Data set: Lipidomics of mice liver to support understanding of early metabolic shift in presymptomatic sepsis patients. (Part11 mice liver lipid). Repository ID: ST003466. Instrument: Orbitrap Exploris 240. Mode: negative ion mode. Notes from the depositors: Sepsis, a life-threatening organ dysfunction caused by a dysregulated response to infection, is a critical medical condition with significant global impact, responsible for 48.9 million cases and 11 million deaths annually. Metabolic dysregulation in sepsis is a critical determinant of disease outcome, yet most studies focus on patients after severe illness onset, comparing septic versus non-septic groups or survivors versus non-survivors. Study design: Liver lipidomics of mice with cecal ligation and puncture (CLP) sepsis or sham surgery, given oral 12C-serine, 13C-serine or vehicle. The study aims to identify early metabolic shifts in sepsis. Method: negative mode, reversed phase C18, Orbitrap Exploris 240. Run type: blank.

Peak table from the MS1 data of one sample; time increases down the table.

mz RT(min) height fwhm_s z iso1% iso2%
776.743 0.07 2.5e4 3 - - -
898.689 0.11 3.2e4 5 - - -
280.774 0.11 3.1e4 22 - - -
822.739 0.13 3.6e4 9 - - -
426.840 0.18 2.7e4 14 - - -
348.984 0.18 2.4e4 16 - - -
492.898 0.19 3.0e4 19 - - -
764.719 0.20 2.8e4 11 - - -
848.739 0.20 2.5e4 5 - - -
256.964 0.21 2.5e4 5 - - -
904.704 0.22 3.3e4 17 - - -
778.747 0.23 3.7e4 7 - - -
258.916 0.23 2.8e4 20 - - -
326.842 0.23 2.8e4 5 - - -
504.805 0.26 3.7e4 5 - - -
720.792 0.26 3.4e4 5 - - -
790.722 0.26 3.0e4 18 - - -
544.839 0.27 2.7e4 21 - - -
250.980 0.27 2.6e4 5 - - -
820.735 0.28 2.6e4 16 - - -
758.765 0.31 3.9e4 17 - - -
594.811 0.31 3.2e4 14 - - -
582.803 0.32 3.2e4 10 - - -
506.851 0.32 2.5e4 7 - - -
780.701 0.33 3.0e4 15 - - -
562.816 0.36 3.1e4 19 - - -
227.496 0.36 2.7e4 6 - - -
566.775 0.39 2.8e4 13 - - -
460.836 0.39 2.5e4 9 - - -
910.717 0.40 3.3e4 11 - - -
464.854 0.40 2.7e4 7 - - -
212.882 0.40 2.4e4 7 - - -
332.876 0.41 3.1e4 14 - - -
373.904 0.41 3.0e4 17 - - -
578.792 0.41 2.8e4 5 - - -
391.031 0.41 2.8e4 27 - - -
231.918 0.42 3.7e4 7 - - -
365.884 0.42 3.6e4 13 - - -
441.892 0.44 3.7e4 32 - - -
516.797 0.44 2.8e4 13 - - -
457.879 0.46 3.3e4 11 - - -
660.764 0.46 3.1e4 14 - - -
898.749 0.46 2.9e4 7 - - -
324.942 0.47 4.3e4 11 - - -
634.763 0.47 2.8e4 14 - - -
266.952 0.47 2.7e4 9 - - -
322.760 0.47 2.5e4 11 - - -
658.821 0.48 3.2e4 5 - - -
238.945 0.48 3.0e4 27 - - -
232.988 0.49 2.6e4 19 - - -
272.967 0.49 2.5e4 8 - - -
504.135 0.50 2.8e4 11 - - -
234.912 0.51 2.7e4 36 - - -
219.892 0.51 2.6e4 9 - - -
299.866 0.53 4.1e4 5 - - -
333.895 0.53 2.9e4 7 - - -
303.939 0.53 2.8e4 27 - - -
317.891 0.55 3.3e4 3 - - -
201.871 0.55 3.0e4 36 - - -
344.864 0.55 2.9e4 5 - - -
288.927 0.56 4.1e4 5 - - -
299.919 0.56 3.6e4 8 - - -
302.899 0.56 2.6e4 19 - - -
922.753 0.57 5.6e4 3 - - -
430.928 0.57 5.4e4 3 - - -
838.787 0.57 5.4e4 3 - - -
910.783 0.57 5.3e4 3 - - -
537.858 0.57 4.3e4 3 - - -
227.496 0.57 4.3e4 8 - - -
796.800 0.57 4.2e4 5 - - -
786.779 0.57 3.9e4 5 - - -
463.896 0.57 3.8e4 3 - - -
532.865 0.57 3.8e4 6 - - -
327.921 0.57 3.6e4 8 - - -
398.887 0.57 3.4e4 3 - - -
469.870 0.57 3.3e4 5 - - -
834.774 0.57 2.8e4 4 - - -
530.867 0.58 5.6e4 4 - - -
802.817 0.58 5.5e4 3 - - -
536.884 0.58 5.5e4 3 - - -
628.873 0.58 5.2e4 3 - - -
468.896 0.58 5.1e4 3 - - -
300.939 0.58 5.0e4 3 - - -
328.904 0.58 4.9e4 3 - - -
265.951 0.58 4.8e4 3 - - -
404.882 0.58 4.8e4 3 - - -
395.908 0.58 4.7e4 4 - - -
458.879 0.58 4.7e4 3 - - -
506.861 0.58 4.4e4 3 - - -
326.904 0.58 4.4e4 4 - - -
566.903 0.58 4.2e4 3 - - -
462.879 0.58 4.2e4 5 - - -
406.881 0.58 3.9e4 5 - - -
696.861 0.58 3.5e4 3 - - -
370.886 0.58 3.4e4 5 - - -
574.849 0.58 3.2e4 3 - - -
334.898 0.58 3.1e4 6 - - -
593.854 0.58 3.1e4 7 - - -
500.846 0.58 2.7e4 9 - - -
728.813 0.59 4.5e4 4 - - -
916.742 0.59 2.9e4 3 - - -
790.783 0.59 2.6e4 6 - - -
634.822 0.60 5.7e4 7 - - -
220.986 0.60 5.6e4 3 - - -
560.886 0.60 5.3e4 5 - - -
650.807 0.60 4.8e4 5 - - -
492.899 0.60 4.6e4 9 - - -
718.792 0.60 4.3e4 4 - - -
397.889 0.60 3.5e4 6 - - -
848.751 0.60 3.0e4 5 - - -
312.982 0.60 2.8e4 3 - - -
204.993 0.60 2.5e4 10 - - -
660.825 0.61 5.5e4 8 - - -
904.765 0.61 3.2e4 4 - - -
225.008 0.61 2.8e4 3 - - -
510.821 0.61 2.7e4 5 - - -
203.868 0.61 2.4e4 11 - - -
514.833 0.62 4.6e4 13 - - -
764.781 0.62 4.4e4 13 - - -
712.775 0.62 3.8e4 13 - - -
722.795 0.62 3.8e4 9 - - -
780.762 0.62 3.4e4 14 - - -
447.134 0.62 2.8e4 3 - - -
526.849 0.62 2.6e4 13 - - -
582.821 0.63 5.7e4 7 - - -
634.763 0.63 2.5e4 17 - - -
387.000 0.64 4.8e4 3 - - -
242.176 0.66 5.2e4 3 - - -
830.761 0.66 2.8e4 7 - - -
201.822 0.66 2.5e4 5 - - -
215.129 0.67 4.9e4 3 - - -
728.751 0.67 2.8e4 7 - - -
910.722 0.67 2.7e4 5 - - -
826.753 0.68 3.0e4 6 - - -
784.765 0.68 2.8e4 26 - - -
656.807 0.68 2.4e4 8 - - -
229.144 0.70 3.7e4 3 - - -
461.019 0.70 3.3e4 3 - - -
297.048 0.71 5.4e4 3 - - -
403.946 0.71 2.8e4 3 - - -
216.781 0.72 3.9e4 25 - - -
231.871 0.72 2.6e4 9 - - -
250.847 0.73 2.9e4 10 - - -
432.857 0.73 2.6e4 27 - - -
752.813 0.73 2.5e4 9 - - -
323.885 0.74 4.6e4 13 - - -
836.779 0.74 3.8e4 36 - - -
328.753 0.74 3.2e4 27 - - -
371.041 0.74 3.2e4 5 - - -
230.956 0.74 2.5e4 12 - - -
405.011 0.74 2.5e4 3 - - -
746.795 0.75 2.8e4 4 - - -
419.896 0.75 2.7e4 22 - - -
494.828 0.75 2.6e4 5 - - -
272.959 0.77 3.1e4 29 - - -
634.819 0.77 2.7e4 17 - - -
258.959 0.78 3.1e4 142 - - -
587.836 0.78 2.7e4 37 - - -
271.921 0.78 2.6e4 7 - - -
381.150 0.79 5.1e4 3 - - -
418.041 0.79 4.3e4 3 - - -
236.759 0.79 2.9e4 9 - - -
544.840 0.79 2.8e4 26 - - -
371.066 0.81 3.6e4 3 - - -
246.852 0.81 3.2e4 23 - - -
622.791 0.82 3.6e4 57 - - -
477.964 0.82 3.2e4 3 - - -
336.931 0.83 3.2e4 34 - - -
309.174 0.84 5.5e4 5 - - -
461.001 0.84 5.3e4 3 - - -
774.747 0.85 5.3e4 6 - - -
758.766 0.85 3.0e4 35 - - -
592.776 0.85 2.7e4 27 - - -
524.790 0.85 2.5e4 9 - - -
313.856 0.88 3.0e4 42 - - -
660.764 0.88 2.8e4 15 - - -
328.880 0.90 5.6e4 73 - - -
842.734 0.91 3.5e4 20 - - -
234.912 0.92 2.7e4 33 - - -
297.003 0.92 2.5e4 5 - - -
299.866 0.94 2.9e4 7 - - -
570.786 0.95 4.2e4 6 - - -
492.832 0.96 5.2e4 47 - - -
616.839 0.96 4.8e4 47 - - -
728.750 0.96 3.0e4 7 - - -
830.762 0.98 4.1e4 16 - - -
658.822 0.98 2.9e4 8 - - -
694.787 0.98 2.9e4 37 - - -
238.945 0.99 3.0e4 19 - - -
306.909 0.99 2.9e4 43 - - -
214.783 1.00 5.1e4 62 - - -
522.847 1.00 4.1e4 48 - - -
571.851 1.00 3.4e4 43 - - -
910.717 1.00 3.3e4 9 - - -
440.828 1.01 5.2e4 71 - - -
438.864 1.01 2.6e4 24 - - -
438.893 1.03 3.4e4 84 - - -
222.899 1.03 2.9e4 24 - - -
462.818 1.04 2.7e4 23 - - -
706.760 1.05 5.6e4 21 - - -
313.968 1.05 2.5e4 6 - - -
391.031 1.06 3.4e4 34 - - -
836.717 1.06 3.0e4 15 - - -
227.493 1.06 2.7e4 18 - - -
489.014 1.08 4.8e4 5 - - -
548.852 1.08 4.1e4 40 - - -
463.853 1.08 3.0e4 41 - - -
515.957 1.08 2.9e4 3 - - -
348.984 1.08 2.7e4 20 - - -
582.803 1.09 3.9e4 25 - - -
435.875 1.10 3.2e4 7 - - -
458.839 1.10 2.6e4 79 - - -
453.842 1.11 3.0e4 21 - - -
203.868 1.11 2.4e4 74 - - -
322.846 1.12 3.3e4 70 - - -
762.775 1.13 3.9e4 27 - - -
330.877 1.13 3.8e4 21 - - -
225.002 1.13 3.2e4 118 - - -
780.755 1.13 3.2e4 13 - - -
312.913 1.13 2.6e4 11 - - -
519.850 1.14 3.4e4 65 - - -
580.802 1.14 2.8e4 15 - - -
451.862 1.15 2.7e4 42 - - -
503.863 1.16 3.3e4 35 - - -
309.860 1.16 2.8e4 14 - - -
500.844 1.18 2.5e4 8 - - -
250.145 1.19 3.2e4 5 - - -
904.705 1.19 3.1e4 9 - - -
438.864 1.19 2.9e4 22 - - -
836.716 1.19 2.4e4 4 - - -
222.028 1.20 3.9e4 13 - - -
718.778 1.21 2.9e4 47 - - -
768.730 1.22 2.7e4 23 - - -
369.207 1.25 3.7e4 3 - - -
784.766 1.25 3.2e4 19 - - -
842.732 1.25 2.7e4 19 - - -
898.748 1.26 2.8e4 23 - - -
638.773 1.28 5.1e4 10 - - -
225.799 1.29 3.9e4 17 - - -
634.762 1.30 3.2e4 19 - - -
392.870 1.31 2.7e4 52 - - -
299.259 1.31 2.5e4 6 - - -
220.986 1.32 3.0e4 92 - - -
972.690 1.33 2.4e4 10 - - -
684.826 1.34 4.1e4 64 - - -
318.852 1.34 3.5e4 36 - - -
436.816 1.34 3.4e4 21 - - -
503.066 1.34 2.9e4 7 - - -
562.816 1.34 2.7e4 12 - - -
324.758 1.35 3.2e4 81 - - -
476.851 1.35 2.9e4 10 - - -
376.910 1.35 2.4e4 9 - - -
658.821 1.36 3.5e4 21 - - -
570.786 1.36 3.2e4 35 - - -
326.755 1.36 3.0e4 27 - - -
201.848 1.36 3.0e4 33 - - -
592.776 1.36 2.5e4 35 - - -
421.841 1.38 2.8e4 13 - - -
366.911 1.39 3.8e4 26 - - -
478.848 1.39 2.9e4 23 - - -
836.717 1.39 2.7e4 7 - - -
320.849 1.40 4.2e4 29 - - -
424.843 1.40 4.1e4 40 - - -
690.778 1.40 3.6e4 34 - - -
771.335 1.40 3.5e4 5 - - -
392.888 1.40 3.5e4 49 - - -
318.023 1.40 3.3e4 54 - - -
656.807 1.40 3.1e4 29 - - -
401.882 1.40 2.9e4 6 - - -
347.020 1.40 2.7e4 49 - - -
432.857 1.40 2.6e4 7 - - -
212.786 1.40 2.6e4 77 - - -
212.946 1.41 5.3e4 63 - - -
253.960 1.41 4.0e4 71 - - -
606.039 1.41 3.4e4 3 - - -
333.895 1.42 2.8e4 20 - - -
544.839 1.44 2.6e4 67 - - -
313.968 1.44 2.6e4 19 - - -
280.941 1.45 5.5e4 158 - - -
826.752 1.45 3.4e4 7 - - -
308.935 1.46 5.6e4 86 - - -
582.803 1.46 2.9e4 7 - - -
716.778 1.48 4.3e4 61 - - -
222.856 1.48 2.9e4 21 - - -
212.953 1.49 2.6e4 40 - - -
904.704 1.51 2.5e4 11 - - -
266.952 1.52 2.6e4 104 - - -
608.810 1.54 2.6e4 31 - - -
660.764 1.55 3.1e4 37 - - -
332.876 1.55 3.0e4 16 - - -
269.933 1.56 3.4e4 49 - - -
348.984 1.56 2.8e4 27 - - -
658.821 1.56 2.6e4 32 - - -
571.851 1.56 2.5e4 39 - - -
578.791 1.56 2.5e4 17 - - -
258.952 1.57 4.2e4 31 - - -
396.909 1.57 2.9e4 30 - - -
530.806 1.57 2.6e4 11 - - -
758.766 1.60 3.3e4 11 - - -
702.805 1.60 2.8e4 5 - - -
210.884 1.61 2.6e4 48 - - -
506.851 1.61 2.4e4 19 - - -
654.808 1.63 5.6e4 54 - - -
656.808 1.63 2.6e4 7 - - -
681.096 1.64 3.6e4 6 - - -
846.734 1.64 2.8e4 3 - - -
246.852 1.65 3.1e4 39 - - -
582.804 1.65 3.1e4 19 - - -
836.778 1.65 2.9e4 64 - - -
836.716 1.66 2.8e4 13 - - -
376.910 1.66 2.6e4 3 - - -
324.882 1.67 4.1e4 70 - - -
634.762 1.67 2.8e4 15 - - -
910.717 1.67 2.7e4 9 - - -
271.228 1.67 2.7e4 5 - - -
306.859 1.69 2.6e4 6 - - -
311.875 1.70 2.8e4 29 - - -
438.865 1.70 2.5e4 27 - - -
648.790 1.71 4.3e4 30 - - -
312.913 1.72 2.5e4 33 - - -
526.849 1.73 2.7e4 21 - - -
784.765 1.75 3.8e4 26 - - -
566.775 1.76 2.5e4 6 - - -
842.734 1.78 2.8e4 28 - - -
324.942 1.79 3.7e4 28 - - -
687.773 1.79 2.6e4 5 - - -
347.020 1.80 3.0e4 34 - - -
764.780 1.85 2.6e4 11 - - -
284.950 1.88 3.9e4 150 - - -
306.909 1.88 3.5e4 103 - - -
650.791 1.89 4.0e4 23 - - -
328.753 1.89 2.7e4 22 - - -
352.855 1.90 3.0e4 18 - - -
842.732 1.91 2.6e4 8 - - -
520.832 1.93 5.4e4 130 - - -
606.809 1.93 2.5e4 17 - - -
506.851 1.96 2.9e4 10 - - -
728.751 1.96 2.8e4 14 - - -
634.762 1.97 2.8e4 8 - - -
306.859 1.97 2.8e4 8 - - -
660.825 1.97 2.6e4 24 - - -
392.888 1.98 3.1e4 97 - - -
758.766 1.98 2.8e4 21 - - -
510.803 1.98 2.7e4 25 - - -
496.103 1.98 2.5e4 15 - - -
436.877 1.99 2.8e4 15 - - -
592.777 1.99 2.6e4 14 - - -
673.027 2.00 2.9e4 3 - - -
253.773 2.02 3.6e4 70 - - -
630.804 2.05 2.6e4 5 - - -
222.842 2.05 2.5e4 36 - - -
619.786 2.07 3.0e4 21 - - -
506.851 2.07 2.5e4 5 - - -
342.887 2.07 2.5e4 43 - - -
467.189 2.09 2.6e4 14 - - -
557.816 2.11 2.9e4 24 - - -
248.849 2.12 4.1e4 24 - - -
348.984 2.12 2.8e4 20 - - -
658.821 2.13 2.4e4 3 - - -
257.768 2.15 3.2e4 74 - - -
250.847 2.15 2.6e4 64 - - -
454.134 2.16 4.5e4 3 - - -
456.131 2.16 3.8e4 5 - - -
238.871 2.16 3.2e4 5 - - -
490.111 2.17 4.8e4 3 - - -
241.946 2.17 2.7e4 27 - - -
433.871 2.17 2.7e4 44 - - -
656.808 2.17 2.7e4 25 - - -
309.860 2.17 2.6e4 42 - - -
227.796 2.17 2.6e4 7 - - -
391.031 2.19 2.8e4 115 - - -
836.718 2.22 3.3e4 10 - - -
432.857 2.25 3.1e4 24 - - -
278.777 2.28 2.9e4 5 - - -
758.766 2.29 2.6e4 18 - - -
565.281 2.30 2.7e4 30 - - -
658.821 2.34 2.7e4 17 - - -
231.871 2.35 3.6e4 16 - - -
436.816 2.35 2.5e4 34 - - -
250.980 2.36 3.5e4 28 - - -
333.895 2.36 2.5e4 21 - - -
634.760 2.36 2.4e4 22 - - -
349.944 2.37 2.5e4 28 - - -
607.059 2.38 3.3e4 5 - - -
842.733 2.38 3.0e4 22 - - -
503.140 2.38 2.5e4 9 - - -
435.875 2.39 2.7e4 13 - - -
526.848 2.40 2.9e4 25 - - -
557.816 2.40 2.8e4 51 - - -
694.787 2.41 3.1e4 6 - - -
780.759 2.41 2.9e4 17 - - -
592.776 2.41 2.7e4 22 - - -
543.224 2.41 2.7e4 18 - - -
452.845 2.42 5.1e4 108 - - -
324.758 2.45 2.8e4 24 - - -
464.854 2.47 2.7e4 3 - - -
200.859 2.48 5.2e4 4 - - -
684.827 2.48 3.1e4 68 - - -
227.894 2.48 3.0e4 11 - - -
418.071 2.48 2.9e4 13 - - -
